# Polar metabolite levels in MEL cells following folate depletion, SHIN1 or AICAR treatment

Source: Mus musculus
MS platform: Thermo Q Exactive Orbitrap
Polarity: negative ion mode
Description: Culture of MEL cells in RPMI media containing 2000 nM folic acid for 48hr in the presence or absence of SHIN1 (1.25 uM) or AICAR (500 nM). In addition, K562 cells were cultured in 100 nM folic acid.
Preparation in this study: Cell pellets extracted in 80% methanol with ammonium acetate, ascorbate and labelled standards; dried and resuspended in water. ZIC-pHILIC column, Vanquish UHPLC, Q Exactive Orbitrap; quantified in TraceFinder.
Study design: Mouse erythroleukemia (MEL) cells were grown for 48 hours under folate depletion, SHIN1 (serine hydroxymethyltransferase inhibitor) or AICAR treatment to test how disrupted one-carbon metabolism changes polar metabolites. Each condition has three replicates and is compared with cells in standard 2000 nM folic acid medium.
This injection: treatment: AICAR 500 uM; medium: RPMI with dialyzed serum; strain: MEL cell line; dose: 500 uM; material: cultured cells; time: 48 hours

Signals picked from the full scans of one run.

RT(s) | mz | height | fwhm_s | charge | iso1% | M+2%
531 | 188.056 | 1.3e5 | 14 | - | - | -
531 | 512.088 | 1.2e5 | 7 | 1 | 11 | -
531 | 220.046 | 1.1e5 | 14 | - | - | -
533 | 317.032 | 1.1e6 | 25 | 1 | 12 | -
533 | 163.073 | 5.6e5 | 18 | - | - | -
533 | 218.030 | 5.3e5 | 18 | - | - | -
533 | 143.035 | 3.3e5 | 29 | - | - | -
533 | 141.030 | 3.1e5 | 16 | - | - | -
533 | 316.035 | 2.9e5 | 23 | - | - | -
533 | 125.024 | 2.4e5 | 32 | - | - | -
533 | 261.061 | 2.4e5 | 14 | - | - | -
533 | 271.067 | 2.2e5 | 16 | - | - | -
533 | 135.038 | 2.0e5 | 16 | - | - | -
533 | 234.061 | 1.7e5 | 16 | - | - | -
533 | 565.201 | 1.6e5 | 9 | - | - | -
533 | 322.058 | 1.6e5 | 34 | - | - | -
533 | 139.003 | 1.5e5 | 25 | - | - | -
533 | 411.165 | 1.4e5 | 14 | - | - | -
533 | 228.014 | 1.3e5 | 11 | - | - | -
533 | 171.029 | 1.0e5 | 11 | - | - | -
533 | 448.122 | 1.0e5 | 16 | - | - | -
535 | 439.148 | 1.0e6 | 14 | - | - | -
535 | 392.132 | 8.7e5 | 16 | 1 | 12 | -
535 | 241.072 | 5.2e5 | 14 | - | - | -
535 | 125.001 | 4.4e5 | 14 | - | - | -
535 | 78.959 | 3.6e5 | 9 | - | - | -
535 | 171.014 | 2.5e5 | 9 | - | - | -
535 | 360.106 | 2.3e5 | 14 | - | - | -
535 | 315.093 | 2.2e5 | 16 | - | - | -
535 | 219.070 | 2.2e5 | 11 | - | - | -
535 | 607.176 | 2.1e5 | 9 | - | - | -
535 | 167.011 | 1.9e5 | 14 | - | - | -
535 | 375.085 | 1.8e5 | 9 | - | - | -
535 | 171.012 | 1.8e5 | 11 | - | - | -
535 | 260.012 | 1.3e5 | 23 | - | - | -
535 | 170.043 | 1.3e5 | 9 | - | - | -
535 | 141.019 | 1.2e5 | 23 | - | - | -
535 | 215.056 | 1.2e5 | 23 | - | - | -
535 | 157.123 | 1.1e5 | 34 | - | - | -
535 | 346.127 | 9.8e4 | 14 | - | - | -
535 | 155.035 | 9.0e4 | 20 | - | - | -
535 | 149.045 | 8.3e4 | 20 | - | - | -
537 | 192.988 | 1.1e6 | 16 | - | - | -
537 | 422.143 | 7.7e5 | 9 | 1 | 14 | -
537 | 152.996 | 5.7e5 | 18 | - | - | -
537 | 387.154 | 5.5e5 | 11 | - | - | -
537 | 348.057 | 5.2e5 | 29 | - | - | -
537 | 195.051 | 5.2e5 | 14 | - | - | -
537 | 328.116 | 4.7e5 | 14 | - | - | -
537 | 114.056 | 4.6e5 | 48 | - | - | -
537 | 513.197 | 4.5e5 | 10 | 1 | 12 | -
537 | 436.158 | 4.4e5 | 14 | - | - | -
537 | 181.027 | 4.1e5 | 16 | - | - | -
537 | 166.054 | 4.1e5 | 66 | - | - | -
537 | 294.082 | 3.9e5 | 16 | - | - | -
537 | 316.116 | 3.8e5 | 14 | - | - | -
537 | 230.019 | 3.8e5 | 11 | - | - | -
537 | 215.019 | 3.4e5 | 14 | - | - | -
537 | 442.124 | 2.8e5 | 16 | - | - | -
537 | 165.046 | 2.7e5 | 11 | - | - | -
537 | 310.114 | 2.6e5 | 14 | - | - | -
537 | 345.143 | 2.4e5 | 9 | - | - | -
537 | 430.112 | 2.3e5 | 14 | - | - | -
537 | 282.091 | 2.3e5 | 11 | - | - | -
537 | 575.199 | 2.3e5 | 9 | - | - | -
537 | 248.046 | 2.2e5 | 27 | - | - | -
537 | 360.069 | 1.9e5 | 14 | - | - | -
537 | 233.066 | 1.9e5 | 18 | - | - | -
537 | 664.118 | 1.9e5 | 14 | - | - | -
537 | 644.257 | 1.7e5 | 9 | - | - | -
537 | 318.111 | 1.6e5 | 9 | - | - | -
537 | 175.013 | 1.6e5 | 34 | - | - | -
537 | 302.100 | 1.5e5 | 14 | - | - | -
537 | 213.017 | 1.3e5 | 14 | - | - | -
537 | 237.061 | 1.3e5 | 20 | - | - | -
537 | 219.004 | 1.3e5 | 16 | - | - | -
537 | 300.085 | 1.3e5 | 14 | - | - | -
537 | 418.112 | 1.2e5 | 14 | - | - | -
537 | 516.120 | 1.1e5 | 11 | 1 | 40 | -
537 | 285.046 | 1.1e5 | 11 | - | - | -
537 | 359.072 | 1.0e5 | 11 | - | - | -
537 | 154.014 | 1.0e5 | 32 | - | - | -
537 | 418.148 | 9.2e4 | 9 | - | - | -
540 | 273.072 | 7.8e5 | 14 | 1 | 14 | -
540 | 327.056 | 6.4e5 | 29 | 1 | 14 | -
540 | 92.047 | 5.5e5 | 14 | - | - | -
540 | 345.067 | 5.2e5 | 11 | - | - | -
540 | 89.044 | 5.1e5 | 14 | - | - | -
540 | 330.027 | 4.5e5 | 11 | 1 | 21 | -
540 | 135.035 | 4.5e5 | 16 | - | - | -
540 | 347.043 | 4.0e5 | 14 | - | - | -
540 | 352.093 | 3.8e5 | 11 | - | - | -
540 | 337.058 | 2.5e5 | 16 | - | - | -
540 | 293.175 | 2.4e5 | 36 | - | - | -
540 | 357.067 | 2.2e5 | 14 | - | - | -
540 | 299.020 | 2.2e5 | 16 | - | - | -
540 | 263.021 | 2.1e5 | 23 | - | - | -
540 | 382.079 | 1.6e5 | 11 | - | - | -
540 | 103.999 | 1.5e5 | 41 | - | - | -
540 | 191.036 | 1.5e5 | 14 | - | - | -
540 | 222.061 | 1.3e5 | 9 | - | - | -
540 | 127.999 | 1.2e5 | 36 | - | - | -
540 | 306.052 | 1.2e5 | 11 | - | - | -
540 | 170.009 | 1.1e5 | 25 | - | - | -
540 | 376.069 | 1.0e5 | 20 | - | - | -
540 | 116.959 | 1.0e5 | 25 | - | - | -
540 | 95.014 | 8.3e4 | 20 | - | - | -
542 | 378.097 | 9.5e5 | 14 | 1 | 15 | -
542 | 101.024 | 8.5e5 | 43 | - | - | -
542 | 300.016 | 8.2e5 | 14 | 1 | 9 | -
542 | 228.998 | 5.2e5 | 16 | - | - | -
542 | 352.057 | 3.5e5 | 18 | - | - | -
542 | 383.063 | 3.0e5 | 11 | - | - | -
542 | 269.014 | 3.0e5 | 11 | - | - | -
542 | 237.124 | 2.0e5 | 50 | - | - | -
542 | 306.076 | 2.0e5 | 27 | - | - | -
542 | 124.988 | 1.7e5 | 38 | - | - | -
542 | 101.035 | 1.4e5 | 9 | - | - | -
542 | 217.035 | 1.3e5 | 25 | - | - | -
542 | 365.083 | 1.3e5 | 16 | - | - | -
542 | 130.087 | 1.3e5 | 18 | - | - | -
542 | 259.045 | 8.8e4 | 9 | - | - | -
542 | 382.067 | 8.5e4 | 9 | - | - | -
544 | 113.024 | 8.9e5 | 29 | - | - | -
544 | 365.053 | 7.6e5 | 16 | - | - | -
544 | 71.014 | 7.5e5 | 23 | - | - | -
544 | 179.056 | 6.8e5 | 32 | - | - | -
544 | 322.082 | 5.4e5 | 29 | - | - | -
544 | 351.038 | 3.8e5 | 14 | - | - | -
544 | 262.056 | 3.8e5 | 16 | - | - | -
544 | 293.032 | 3.3e5 | 27 | - | - | -
544 | 381.084 | 3.3e5 | 11 | - | - | -
544 | 235.045 | 3.2e5 | 25 | - | - | -
544 | 118.998 | 3.0e5 | 39 | - | - | -
544 | 287.040 | 2.2e5 | 20 | - | - | -
544 | 177.040 | 2.1e5 | 16 | - | - | -
544 | 175.036 | 2.0e5 | 9 | - | - | -
544 | 275.088 | 1.8e5 | 23 | - | - | -
544 | 245.041 | 1.5e5 | 14 | - | - | -
544 | 395.063 | 1.5e5 | 9 | - | - | -
544 | 335.062 | 1.5e5 | 20 | - | - | -
544 | 221.030 | 1.3e5 | 14 | - | - | -
544 | 191.068 | 1.3e5 | 11 | - | - | -
544 | 171.041 | 1.2e5 | 16 | - | - | -
544 | 146.075 | 1.2e5 | 9 | - | - | -
544 | 409.079 | 1.0e5 | 11 | - | - | -
544 | 117.030 | 8.6e4 | 9 | - | - | -
544 | 249.061 | 8.5e4 | 18 | - | - | -
544 | 524.106 | 8.5e4 | 9 | - | - | -
544 | 228.993 | 8.4e4 | 11 | - | - | -
544 | 144.006 | 8.3e4 | 11 | - | - | -
547 | 318.083 | 1.1e6 | 25 | 1 | 15 | -
547 | 351.074 | 8.9e5 | 14 | - | - | -
547 | 321.027 | 8.7e5 | 14 | 1 | 12 | -
547 | 288.035 | 8.2e5 | 14 | - | - | -
547 | 161.045 | 6.0e5 | 34 | - | - | -
547 | 209.030 | 5.8e5 | 30 | - | - | -
547 | 305.051 | 5.8e5 | 11 | - | - | -
547 | 116.983 | 4.2e5 | 14 | - | - | -
547 | 203.019 | 4.1e5 | 14 | - | - | -
547 | 223.046 | 3.9e5 | 11 | - | - | -
547 | 352.069 | 3.3e5 | 27 | - | - | -
547 | 494.095 | 3.3e5 | 14 | - | - | -
547 | 349.088 | 3.1e5 | 11 | - | - | -
547 | 379.069 | 2.9e5 | 11 | - | - | -
547 | 371.047 | 2.9e5 | 16 | - | - | -
547 | 265.056 | 2.7e5 | 18 | - | - | -
547 | 192.051 | 2.7e5 | 14 | - | - | -
547 | 320.030 | 2.5e5 | 11 | - | - | -
547 | 336.046 | 2.4e5 | 16 | - | - | -
547 | 367.068 | 2.3e5 | 14 | - | - | -
547 | 419.064 | 2.2e5 | 9 | - | - | -
547 | 377.072 | 2.0e5 | 14 | - | - | -
547 | 336.073 | 2.0e5 | 9 | - | - | -
547 | 379.033 | 2.0e5 | 11 | - | - | -
547 | 389.054 | 1.9e5 | 14 | - | - | -
547 | 295.041 | 1.8e5 | 14 | - | - | -
547 | 383.046 | 1.8e5 | 16 | - | - | -
547 | 353.036 | 1.8e5 | 16 | - | - | -
547 | 302.051 | 1.8e5 | 34 | - | - | -
547 | 397.080 | 1.7e5 | 11 | - | - | -
547 | 350.053 | 1.5e5 | 16 | - | - | -
547 | 401.056 | 1.4e5 | 9 | - | - | -
547 | 99.020 | 1.4e5 | 14 | - | - | -
547 | 283.029 | 1.3e5 | 11 | - | - | -
547 | 349.022 | 1.3e5 | 11 | - | - | -
547 | 407.063 | 1.1e5 | 9 | - | - | -
547 | 317.062 | 9.9e4 | 14 | - | - | -
547 | 462.105 | 9.0e4 | 9 | - | - | -
547 | 233.030 | 8.6e4 | 14 | - | - | -
549 | 331.071 | 7.6e5 | 34 | 1 | 15 | -
549 | 318.046 | 7.2e5 | 9 | - | - | -
549 | 435.078 | 4.0e5 | 16 | 1 | 19 | -
549 | 289.056 | 3.4e5 | 14 | - | - | -
549 | 199.036 | 3.3e5 | 16 | - | - | -
549 | 207.002 | 3.0e5 | 11 | - | - | -
549 | 377.046 | 1.9e5 | 9 | - | - | -
549 | 316.981 | 1.7e5 | 11 | - | - | -
549 | 317.015 | 1.5e5 | 18 | - | - | -
549 | 172.025 | 1.3e5 | 18 | - | - | -
549 | 263.040 | 1.3e5 | 20 | - | - | -
549 | 235.057 | 1.2e5 | 11 | - | - | -
549 | 321.046 | 1.1e5 | 14 | - | - | -
549 | 277.056 | 1.0e5 | 27 | - | - | -
549 | 207.014 | 8.5e4 | 14 | - | - | -
551 | 245.030 | 5.7e5 | 23 | - | - | -
551 | 318.076 | 3.7e5 | 14 | - | - | -
551 | 353.071 | 3.2e5 | 14 | - | - | -
551 | 325.125 | 2.7e5 | 9 | - | - | -
551 | 487.084 | 2.0e5 | 14 | - | - | -
551 | 333.046 | 2.0e5 | 11 | - | - | -
551 | 246.061 | 1.7e5 | 14 | - | - | -
551 | 334.058 | 1.7e5 | 32 | - | - | -
551 | 205.035 | 1.5e5 | 14 | - | - | -
551 | 396.078 | 1.4e5 | 16 | - | - | -
551 | 303.035 | 1.3e5 | 14 | - | - | -
551 | 290.051 | 1.1e5 | 14 | - | - | -
551 | 90.971 | 1.1e5 | 43 | - | - | -
551 | 363.056 | 9.8e4 | 9 | - | - | -
553 | 168.043 | 6.8e5 | 11 | - | - | -
553 | 277.037 | 4.7e5 | 20 | - | - | -
553 | 250.056 | 2.6e5 | 14 | - | - | -
553 | 349.058 | 2.4e5 | 20 | - | - | -
553 | 96.977 | 2.3e5 | 82 | - | - | -
553 | 289.067 | 1.8e5 | 11 | - | - | -
553 | 274.020 | 1.6e5 | 14 | - | - | -
553 | 115.040 | 1.3e5 | 43 | - | - | -
553 | 164.056 | 1.2e5 | 39 | - | - | -
553 | 362.072 | 1.1e5 | 18 | - | - | -
553 | 405.067 | 1.1e5 | 11 | - | - | -
553 | 231.098 | 1.0e5 | 11 | - | - | -
553 | 334.078 | 9.9e4 | 16 | - | - | -
553 | 692.115 | 9.3e4 | 11 | - | - | -
553 | 229.044 | 9.0e4 | 9 | - | - | -
553 | 216.051 | 8.6e4 | 11 | - | - | -
556 | 313.112 | 6.6e5 | 11 | - | - | -
556 | 146.059 | 6.4e5 | 11 | - | - | -
556 | 121.029 | 3.8e5 | 16 | - | - | -
556 | 109.040 | 3.7e5 | 14 | - | - | -
556 | 95.980 | 3.6e5 | 256 | - | - | -
556 | 151.999 | 1.8e5 | 11 | - | - | -
556 | 339.057 | 1.7e5 | 20 | - | - | -
556 | 101.072 | 1.7e5 | 11 | - | - | -
556 | 409.098 | 1.6e5 | 25 | - | - | -
556 | 194.009 | 1.4e5 | 11 | - | - | -
556 | 357.027 | 1.4e5 | 18 | - | - | -
556 | 183.017 | 1.3e5 | 9 | - | - | -
556 | 91.022 | 1.2e5 | 34 | - | - | -
556 | 129.055 | 1.2e5 | 20 | - | - | -
556 | 307.030 | 1.1e5 | 16 | - | - | -
556 | 126.019 | 1.1e5 | 25 | - | - | -
556 | 247.093 | 1.1e5 | 11 | - | - | -
556 | 139.015 | 9.3e4 | 14 | - | - | -
556 | 102.056 | 9.1e4 | 14 | - | - | -
556 | 254.015 | 8.8e4 | 9 | - | - | -
558 | 124.007 | 9.3e5 | 11 | - | - | -
558 | 337.041 | 7.0e5 | 11 | 1 | 13 | -
558 | 311.061 | 6.0e5 | 11 | - | - | -
558 | 808.173 | 4.1e5 | 9 | - | - | -
558 | 385.062 | 3.9e5 | 14 | - | - | -
558 | 343.076 | 3.3e5 | 9 | - | - | -
558 | 123.902 | 2.6e5 | 36 | - | - | -
558 | 218.067 | 2.6e5 | 14 | - | - | -
558 | 364.052 | 2.6e5 | 14 | - | - | -
558 | 345.026 | 2.4e5 | 14 | - | - | -
558 | 125.035 | 2.1e5 | 16 | - | - | -
558 | 344.062 | 2.0e5 | 27 | - | - | -
558 | 365.036 | 2.0e5 | 9 | - | - | -
558 | 73.569 | 1.9e5 | 14 | - | - | -
558 | 309.046 | 1.8e5 | 9 | - | - | -
558 | 82.030 | 1.7e5 | 14 | - | - | -
558 | 299.097 | 1.4e5 | 9 | - | - | -
558 | 73.568 | 1.4e5 | 14 | - | - | -
558 | 333.027 | 1.3e5 | 18 | - | - | -
558 | 325.041 | 1.2e5 | 9 | - | - | -
558 | 125.900 | 1.2e5 | 11 | - | - | -
558 | 256.046 | 8.7e4 | 18 | - | - | -
560 | 375.037 | 6.6e5 | 18 | - | - | -
560 | 189.004 | 2.4e5 | 25 | - | - | -
560 | 241.082 | 1.4e5 | 9 | - | - | -
562 | 121.040 | 8.2e5 | 16 | - | - | -
562 | 175.035 | 6.4e5 | 11 | - | - | -
562 | 361.021 | 4.7e5 | 16 | - | - | -
562 | 153.028 | 4.7e5 | 14 | - | - | -
562 | 373.038 | 4.6e5 | 11 | - | - | -
562 | 175.014 | 3.5e5 | 18 | - | - | -
562 | 174.963 | 3.2e5 | 11 | - | - | -
562 | 329.060 | 3.1e5 | 9 | - | - | -
562 | 175.037 | 2.7e5 | 11 | - | - | -
562 | 175.010 | 2.6e5 | 9 | - | - | -
562 | 374.041 | 2.0e5 | 16 | - | - | -
562 | 170.046 | 1.5e5 | 21 | - | - | -
562 | 140.035 | 1.3e5 | 14 | - | - | -
565 | 185.994 | 9.7e5 | 14 | - | - | -
565 | 358.046 | 9.3e5 | 16 | - | - | -
565 | 190.035 | 9.1e5 | 14 | - | - | -
565 | 384.018 | 6.9e5 | 14 | - | - | -
565 | 134.046 | 6.8e5 | 14 | - | - | -
565 | 197.006 | 6.4e5 | 11 | - | - | -
565 | 201.021 | 6.3e5 | 14 | - | - | -
565 | 332.062 | 4.2e5 | 25 | - | - | -
565 | 185.992 | 3.8e5 | 9 | - | - | -
565 | 112.988 | 3.7e5 | 16 | - | - | -
565 | 278.002 | 2.1e5 | 18 | - | - | -
565 | 849.118 | 2.0e5 | 9 | - | - | -
565 | 253.002 | 1.7e5 | 18 | - | - | -
565 | 360.025 | 1.5e5 | 9 | - | - | -
565 | 73.029 | 9.2e4 | 11 | - | - | -
567 | 278.998 | 8.0e5 | 18 | - | - | -
567 | 370.022 | 5.5e5 | 11 | - | - | -
567 | 292.067 | 4.5e5 | 14 | - | - | -
567 | 283.057 | 3.2e5 | 16 | - | - | -
567 | 383.010 | 2.2e5 | 11 | - | - | -
567 | 393.048 | 2.2e5 | 21 | - | - | -
567 | 175.040 | 2.1e5 | 11 | - | - | -
567 | 318.063 | 2.1e5 | 11 | - | - | -
567 | 175.085 | 2.0e5 | 11 | - | - | -
567 | 200.025 | 1.5e5 | 14 | - | - | -
567 | 341.109 | 1.5e5 | 9 | - | - | -
569 | 70.030 | 1.1e6 | 11 | - | - | -
569 | 187.001 | 7.5e5 | 16 | - | - | -
569 | 231.062 | 5.5e5 | 14 | - | - | -
569 | 114.026 | 2.5e5 | 9 | - | - | -
569 | 172.025 | 2.4e5 | 27 | - | - | -
569 | 391.032 | 2.2e5 | 21 | - | - | -
569 | 369.026 | 1.8e5 | 9 | - | - | -
569 | 466.010 | 1.4e5 | 11 | - | - | -
569 | 356.976 | 1.1e5 | 23 | - | - | -
569 | 114.007 | 9.8e4 | 9 | - | - | -
572 | 188.056 | 1.0e6 | 11 | - | - | -
572 | 113.012 | 8.0e5 | 14 | - | - | -
572 | 98.025 | 7.6e5 | 18 | - | - | -
572 | 85.017 | 6.6e5 | 16 | - | - | -
572 | 115.016 | 4.2e5 | 14 | - | - | -
572 | 603.991 | 4.1e5 | 14 | - | - | -
572 | 84.009 | 3.3e5 | 137 | - | - | -
572 | 471.104 | 2.7e5 | 14 | - | - | -
572 | 115.999 | 2.1e5 | 7 | - | - | -
572 | 410.972 | 1.9e5 | 11 | - | - | -
572 | 154.012 | 1.6e5 | 11 | - | - | -
572 | 412.031 | 1.5e5 | 9 | - | - | -
572 | 312.036 | 1.2e5 | 9 | - | - | -
572 | 146.009 | 1.1e5 | 11 | - | - | -
574 | 139.999 | 6.3e5 | 18 | - | - | -
574 | 245.970 | 5.9e5 | 16 | - | - | -
574 | 261.072 | 3.6e5 | 11 | - | - | -
574 | 114.024 | 3.1e5 | 14 | - | - | -
574 | 144.030 | 3.0e5 | 11 | - | - | -
574 | 330.027 | 2.7e5 | 11 | - | - | -
574 | 337.088 | 2.7e5 | 23 | - | - | -
574 | 666.108 | 2.2e5 | 14 | - | - | -
576 | 324.093 | 1.0e6 | 11 | - | - | -
576 | 201.999 | 5.7e5 | 14 | - | - | -
576 | 177.004 | 3.3e5 | 25 | - | - | -
576 | 337.055 | 1.0e5 | 14 | - | - | -
578 | 511.104 | 1.4e5 | 10 | - | - | -
578 | 396.042 | 1.3e5 | 9 | - | - | -
578 | 154.947 | 1.0e5 | 9 | - | - | -
578 | 249.025 | 8.7e4 | 14 | - | - | -
581 | 378.031 | 1.1e6 | 11 | 1 | 12 | -
581 | 243.014 | 4.6e5 | 14 | - | - | -
581 | 366.031 | 4.5e5 | 11 | - | - | -
581 | 332.025 | 3.6e5 | 9 | - | - | -
581 | 355.040 | 2.9e5 | 9 | - | - | -
581 | 111.020 | 2.9e5 | 14 | - | - | -
581 | 378.067 | 2.6e5 | 25 | - | - | -
581 | 123.902 | 2.4e5 | 32 | - | - | -
581 | 401.060 | 1.4e5 | 11 | - | - | -
581 | 274.104 | 1.4e5 | 9 | - | - | -
581 | 157.123 | 1.3e5 | 23 | - | - | -
581 | 397.130 | 1.3e5 | 9 | - | - | -
581 | 125.035 | 1.2e5 | 11 | - | - | -
581 | 502.110 | 1.1e5 | 9 | - | - | -
581 | 287.040 | 9.6e4 | 9 | - | - | -
581 | 115.040 | 8.6e4 | 9 | - | - | -
583 | 334.078 | 7.7e5 | 14 | - | - | -
583 | 316.067 | 6.3e5 | 16 | - | - | -
583 | 108.042 | 5.4e5 | 11 | - | - | -
583 | 348.057 | 5.1e5 | 11 | - | - | -
583 | 569.112 | 4.8e5 | 9 | - | - | -
583 | 245.030 | 3.6e5 | 14 | - | - | -
583 | 423.029 | 3.2e5 | 16 | - | - | -
583 | 187.024 | 3.2e5 | 16 | - | - | -
583 | 367.052 | 3.1e5 | 11 | - | - | -
583 | 235.045 | 2.5e5 | 14 | - | - | -
583 | 257.030 | 2.5e5 | 9 | - | - | -
583 | 390.109 | 2.2e5 | 11 | - | - | -
583 | 321.027 | 2.1e5 | 36 | - | - | -
583 | 247.045 | 2.1e5 | 25 | - | - | -
583 | 244.046 | 2.0e5 | 27 | - | - | -
583 | 249.042 | 1.5e5 | 25 | - | - | -
583 | 288.036 | 1.4e5 | 68 | - | - | -
583 | 239.003 | 1.4e5 | 11 | - | - | -
583 | 217.035 | 1.4e5 | 20 | - | - | -
583 | 255.232 | 1.2e5 | 80 | - | - | -
583 | 272.041 | 1.2e5 | 43 | - | - | -
583 | 135.971 | 1.0e5 | 9 | - | - | -
583 | 301.965 | 9.7e4 | 11 | - | - | -
583 | 188.020 | 8.8e4 | 9 | - | - | -
585 | 323.062 | 8.0e5 | 25 | - | - | -
